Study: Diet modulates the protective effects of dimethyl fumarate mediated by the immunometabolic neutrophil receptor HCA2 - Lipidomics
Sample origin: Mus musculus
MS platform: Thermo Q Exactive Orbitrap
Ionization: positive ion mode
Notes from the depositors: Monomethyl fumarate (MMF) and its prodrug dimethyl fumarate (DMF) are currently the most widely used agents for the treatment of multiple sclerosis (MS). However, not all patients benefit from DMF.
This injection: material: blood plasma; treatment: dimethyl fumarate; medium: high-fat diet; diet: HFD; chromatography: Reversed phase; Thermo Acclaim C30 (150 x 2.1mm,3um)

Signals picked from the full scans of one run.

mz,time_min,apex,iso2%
1452.172,12.91,2.1e6,-
1238.398,12.91,2.0e6,-
1588.227,12.91,1.6e6,-
2005.040,12.91,1.4e6,-
1632.207,12.91,1.1e6,-
1595.245,12.91,1.1e6,-
751.526,12.91,1.1e6,-
1638.235,12.91,1.0e6,-
1593.192,12.91,1.0e6,-
847.665,12.91,1.0e6,-
1608.228,12.91,9.3e5,-
874.670,12.91,8.9e5,-
1652.245,12.91,8.1e5,-
1620.187,12.91,7.8e5,-
2385.818,12.91,7.5e5,-
1234.382,12.91,5.5e5,-
1596.185,12.91,5.0e5,-
940.555,12.91,3.8e5,-
1600.292,12.98,6.4e6,-
1666.194,12.98,3.9e6,57
1215.931,12.98,3.8e6,-
826.631,12.98,3.7e6,13
1610.738,12.98,2.8e6,-
990.703,12.98,2.3e6,-
1227.958,12.98,2.0e6,-
1689.247,12.98,2.0e6,81
1249.925,12.98,1.8e6,-
1644.222,12.98,1.5e6,-
822.124,12.98,1.2e6,-
1644.323,12.98,1.2e6,-
1261.950,12.98,1.0e6,-
1283.916,12.98,9.1e5,-
1272.388,12.98,8.4e5,-
1734.181,12.98,8.0e5,-
1245.911,12.98,7.2e5,-
1247.393,12.98,4.4e5,-
1280.901,12.98,3.4e5,-
901.638,13.02,3.7e6,20
849.622,13.02,9.6e5,-
1306.385,13.02,5.4e5,-
1674.238,13.02,5.2e5,-
946.574,13.07,2.4e6,-
895.577,13.07,1.8e6,-
868.555,13.07,1.2e6,-
1014.563,13.07,1.2e6,-
892.604,13.07,1.1e6,-
969.626,13.07,9.6e5,-
742.611,13.07,8.1e5,-
1037.612,13.07,7.0e5,-
848.613,13.07,4.3e5,-
1028.579,13.07,3.5e5,-
891.608,13.07,3.5e5,-
1150.535,13.07,3.4e5,-
936.544,13.07,3.2e5,-
886.629,13.12,2.1e6,15
984.706,13.12,1.7e6,21
1082.548,13.12,6.9e5,-
803.663,13.12,4.2e5,-
954.616,13.12,4.0e5,-
1105.605,13.12,2.5e5,-
686.574,13.17,1.2e6,-
1504.887,13.17,1.1e6,45
804.631,13.17,1.0e6,-
1499.933,13.17,9.2e5,50
1624.217,13.17,7.4e5,-
929.733,13.17,7.0e5,-
1189.792,13.17,5.8e5,-
669.545,13.17,5.3e5,-
1167.813,13.17,4.0e5,-
764.641,13.17,3.6e5,-
665.514,13.17,3.0e5,-
824.108,13.17,3.0e5,-
707.501,13.17,2.4e5,-
691.528,13.22,2.6e6,14
1482.906,13.22,1.6e6,53
774.541,13.22,8.7e5,-
1518.183,13.22,3.6e5,52
663.575,13.22,3.4e5,-
1588.165,13.22,3.3e5,-
1628.256,13.22,3.2e5,-
873.684,13.22,1.9e5,-
804.591,13.22,1.9e5,-
758.222,13.22,1.8e5,-
524.372,13.22,1.5e5,-
860.614,13.27,9.5e6,24
730.576,13.27,6.8e6,11
844.619,13.27,3.6e6,-
904.602,13.27,2.9e6,17
1398.149,13.27,2.9e6,45
589.556,13.27,2.7e6,10
698.256,13.27,2.5e6,49
752.558,13.27,1.5e6,-
928.602,13.27,1.2e6,23
1010.721,13.27,7.4e5,26
852.590,13.27,6.2e5,-
972.590,13.27,6.1e5,-
734.606,13.27,6.0e5,-
1421.206,13.27,5.4e5,-
1566.176,13.27,3.2e5,-
842.527,13.27,2.9e5,-
805.558,13.27,2.8e5,-
772.588,13.27,2.6e5,-
910.513,13.27,2.3e5,-
769.594,13.27,2.2e5,-
969.715,13.27,2.2e5,-
605.585,13.30,7.0e6,8
778.576,13.30,6.9e6,12
778.618,13.30,2.5e6,-
626.514,13.30,2.2e6,9
875.623,13.30,2.0e6,15
1197.086,13.30,1.9e6,-
1424.164,13.30,1.7e6,43
1395.188,13.30,1.4e6,37
800.558,13.30,1.2e6,-
738.625,13.30,1.1e6,-
756.636,13.30,1.0e6,-
346.333,13.30,9.3e5,-
569.541,13.30,9.1e5,-
678.528,13.30,7.9e5,-
900.685,13.30,7.8e5,22
299.258,13.30,7.3e5,-
1448.165,13.30,6.8e5,46
943.612,13.30,6.4e5,-
642.515,13.30,5.8e5,-
1011.599,13.30,4.2e5,-
576.572,13.30,4.0e5,-
921.593,13.30,3.6e5,-
876.575,13.30,3.1e5,-
912.606,13.30,3.0e5,-
830.570,13.30,2.8e5,-
1079.588,13.30,2.7e5,-
1372.135,13.30,2.7e5,-
996.591,13.30,2.5e5,-
890.527,13.30,2.4e5,-
746.517,13.30,2.0e5,-
774.601,13.30,1.9e5,-
856.583,13.30,1.8e5,-
1025.615,13.30,1.6e5,-
609.534,13.35,3.6e6,-
798.638,13.35,2.5e6,8
746.571,13.35,1.7e6,10
780.628,13.35,1.1e6,-
837.683,13.35,4.7e5,-
760.622,13.35,4.5e5,-
912.647,13.35,3.8e5,-
768.553,13.35,3.6e5,-
604.578,13.35,3.4e5,-
889.641,13.35,2.3e5,-
922.666,13.35,1.9e5,-
865.593,13.35,1.9e5,-
1147.574,13.35,1.9e5,-
859.668,13.35,1.7e5,-
605.552,13.39,7.2e5,-
662.574,13.39,3.1e5,-
890.665,13.44,1.6e6,19
641.588,13.44,8.3e5,-
857.639,13.44,2.6e5,-
666.581,13.44,2.4e5,-
1480.890,13.44,1.6e5,-
824.651,13.48,5.2e6,13
942.697,13.48,1.2e6,20
1470.908,13.48,3.3e5,-
792.592,13.48,2.7e5,-
1458.907,13.48,2.7e5,-
1359.853,13.48,2.4e5,27
964.680,13.48,2.1e5,-
884.576,13.48,2.1e5,-
1337.870,13.48,2.1e5,-
1492.889,13.48,1.9e5,-
830.649,13.50,6.4e6,16
790.658,13.50,1.5e6,17
808.670,13.50,1.3e6,14
628.604,13.50,8.8e5,11
896.651,13.50,2.0e5,-
862.594,13.50,1.8e5,-
1496.925,13.50,1.7e5,47
874.669,13.54,1.1e6,-
850.670,13.58,2.2e6,13
872.654,13.58,1.3e6,-
667.528,13.58,1.2e6,-
548.505,13.58,4.6e5,-
553.461,13.58,4.1e5,-
569.435,13.58,3.7e5,-
968.714,13.58,3.3e5,-
690.508,13.58,2.6e5,-
629.514,13.58,2.0e5,-
627.537,13.58,1.7e5,-
765.562,13.60,4.4e5,-
806.609,13.60,1.6e5,-
766.574,13.64,4.1e5,-
565.568,13.66,2.2e6,9
587.550,13.66,1.5e6,-
665.588,13.66,6.5e5,18
1040.579,13.66,3.7e5,-
886.594,13.66,3.4e5,-
973.595,13.66,3.2e5,-
881.640,13.66,2.9e5,-
1108.568,13.66,2.5e5,-
908.577,13.66,2.2e5,-
864.612,13.66,1.9e5,-
852.648,13.69,9.4e5,-
810.639,13.69,8.5e5,-
761.655,13.69,3.2e5,-
796.587,13.69,2.1e5,-
310.311,13.69,1.7e5,-
780.593,13.73,3.4e6,10
639.572,13.73,9.2e5,-
802.576,13.73,7.1e5,-
824.556,13.73,6.1e5,-
730.612,13.73,2.8e5,-
892.543,13.73,2.6e5,-
960.532,13.73,2.4e5,-
921.664,13.73,1.5e5,-
831.696,13.76,1.8e6,14
882.561,13.76,3.2e5,-
846.638,13.81,3.8e6,-
804.635,13.81,1.3e6,15
889.641,13.81,1.0e6,-
868.620,13.81,7.9e5,-
853.683,13.81,4.8e5,16
860.578,13.81,4.6e5,-
855.624,13.81,4.5e5,-
764.642,13.81,4.4e5,-
957.628,13.81,3.5e5,-
782.653,13.81,3.3e5,-
1025.616,13.81,2.4e5,-
602.588,13.81,1.8e5,-
718.576,13.81,1.6e5,-
821.652,13.85,6.8e6,13
1492.889,13.85,6.5e6,40
1487.934,13.85,5.1e6,38
1514.870,13.85,1.4e6,42
1582.859,13.85,5.9e5,42
756.592,13.85,4.4e5,-
1515.373,13.85,4.2e5,-
986.717,13.85,3.7e5,-
1452.896,13.85,3.7e5,67
964.731,13.85,3.2e5,-
1572.828,13.85,2.3e5,63
1503.877,13.85,2.2e5,-
1168.263,13.85,1.8e5,-
1718.835,13.85,1.7e5,-
1093.604,13.85,1.6e5,-
768.931,13.87,1.2e6,-
682.636,13.87,5.3e5,11
844.688,13.87,5.1e5,-
1599.847,13.87,2.4e5,38
1650.847,13.87,2.1e5,-
836.918,13.87,1.7e5,-
903.657,13.87,1.7e5,-
813.685,13.92,1.9e6,-
835.667,13.92,5.5e5,-
649.518,13.95,3.4e5,-
918.696,13.95,2.3e5,-
1197.799,13.95,2.1e5,-
692.597,13.95,1.6e5,-
944.712,13.95,1.6e5,-
799.607,13.95,1.6e5,-
645.546,13.95,1.5e5,-
776.619,13.99,2.0e6,13
667.529,13.99,1.3e6,12
1010.724,13.99,4.0e5,-
591.572,13.99,2.8e5,-
662.573,13.99,2.4e5,-
629.513,13.99,1.6e5,-
805.681,14.01,1.8e6,14
830.607,14.01,5.7e5,-
896.652,14.01,2.5e5,-
667.604,14.01,2.4e5,-
1502.935,14.01,2.2e5,39
1519.963,14.01,2.2e5,41
960.532,14.01,1.7e5,-
895.650,14.01,1.6e5,-
693.544,14.03,2.7e6,11
874.670,14.03,1.2e6,-
829.682,14.03,7.3e5,-
688.589,14.03,5.7e5,19
671.562,14.03,4.8e5,-
798.600,14.03,3.2e5,-
709.518,14.03,2.9e5,-
533.457,14.03,2.1e5,-
653.552,14.03,2.0e5,-
1524.915,14.03,1.9e5,-
824.654,14.08,7.9e6,14
756.627,14.08,1.7e5,-
773.655,14.10,8.6e6,13
768.592,14.10,5.7e5,-
656.620,14.10,4.6e5,-
818.674,14.10,3.3e5,-
638.610,14.10,1.6e5,-
795.637,14.14,2.1e6,13
863.629,14.14,5.2e5,-
786.638,14.14,3.0e5,-
719.559,14.14,2.1e5,-
506.530,14.19,6.1e5,-
886.631,14.19,4.9e5,-
809.678,14.19,2.3e5,-
802.633,14.22,8.1e6,-
804.590,14.22,3.7e6,-
840.649,14.22,3.6e6,16
864.649,14.22,3.0e6,-
772.622,14.22,1.3e6,-
824.616,14.22,1.1e6,-
848.557,14.22,7.0e5,21
862.631,14.22,4.5e5,-
825.686,14.22,4.3e5,-
892.603,14.22,3.5e5,-
916.542,14.22,3.3e5,16
984.530,14.22,3.0e5,-
931.614,14.22,2.6e5,-
1171.782,14.22,2.2e5,26
898.665,14.22,2.0e5,-
866.663,14.25,8.3e6,18
848.652,14.25,6.7e6,-
888.645,14.25,1.2e6,-
870.635,14.25,1.1e6,-
840.611,14.25,6.8e5,-
857.638,14.25,5.9e5,-
884.575,14.25,5.4e5,-
878.659,14.25,4.3e5,20
956.633,14.25,4.0e5,-
890.659,14.25,2.8e5,-
952.563,14.25,2.5e5,-
938.621,14.25,2.2e5,-
1020.551,14.25,2.2e5,-
1149.800,14.25,1.6e5,-
1029.771,14.25,1.6e5,-
862.593,14.28,7.1e5,-
815.215,14.28,2.1e5,96
833.324,14.28,1.6e5,-
799.184,14.28,1.5e5,-
818.646,14.31,1.2e6,13
968.710,14.31,3.1e5,-
828.692,14.35,7.3e5,-
666.639,14.35,6.4e5,-
900.683,14.35,4.7e5,27
874.265,14.35,4.7e5,-
875.265,14.35,4.2e5,-
803.665,14.35,4.2e5,-
873.267,14.35,3.9e5,-
778.655,14.35,3.0e5,-
1177.781,14.35,2.6e5,-
796.670,14.35,1.6e5,-
1181.824,14.38,2.7e5,-
936.705,14.38,1.9e5,-
569.432,14.41,9.8e6,9
782.605,14.41,9.7e6,13
822.636,14.41,8.5e6,-
641.586,14.41,2.8e6,15
548.459,14.41,1.9e6,-
826.569,14.41,1.6e6,-
844.618,14.41,9.6e5,-
535.472,14.41,9.5e5,-
663.453,14.41,9.2e5,-
894.556,14.41,7.1e5,-
479.409,14.41,6.9e5,-
832.620,14.41,6.5e5,-
1099.902,14.41,5.6e5,37
549.542,14.41,4.8e5,-
962.544,14.41,4.6e5,-
1155.801,14.41,3.0e5,-
1030.530,14.41,2.4e5,-
704.558,14.41,2.4e5,-
607.390,14.41,1.8e5,-
338.342,14.41,1.5e5,-
1078.973,14.45,9.5e6,32
531.477,14.45,7.9e6,8
1083.928,14.45,5.6e6,34
591.494,14.45,1.2e6,-
492.441,14.45,7.5e5,-
770.603,14.45,5.7e5,-
744.590,14.45,4.6e5,-
685.551,14.45,4.4e5,-
553.413,14.45,3.9e5,-
912.606,14.45,3.3e5,-
1121.963,14.45,3.2e5,-
401.341,14.45,3.0e5,-
553.503,14.45,3.0e5,-
590.525,14.45,2.4e5,-
359.330,14.45,2.0e5,-
712.489,14.45,2.0e5,-
1098.519,14.45,1.9e5,-
589.530,14.45,1.8e5,-
1166.507,14.45,1.7e5,-
792.591,14.45,1.6e5,-
963.724,14.45,1.6e5,-
748.621,14.50,5.0e6,12
821.650,14.50,4.1e6,-
889.639,14.50,1.2e6,16
576.535,14.50,9.7e5,-
752.640,14.50,4.7e5,-
957.627,14.50,4.5e5,-
853.646,14.50,4.4e5,-
756.589,14.50,3.9e5,-
1030.684,14.50,3.7e5,-
1025.614,14.50,3.6e5,-
1093.600,14.50,2.9e5,-
906.627,14.50,2.0e5,-
429.372,14.50,2.0e5,-
1004.765,14.50,1.8e5,-
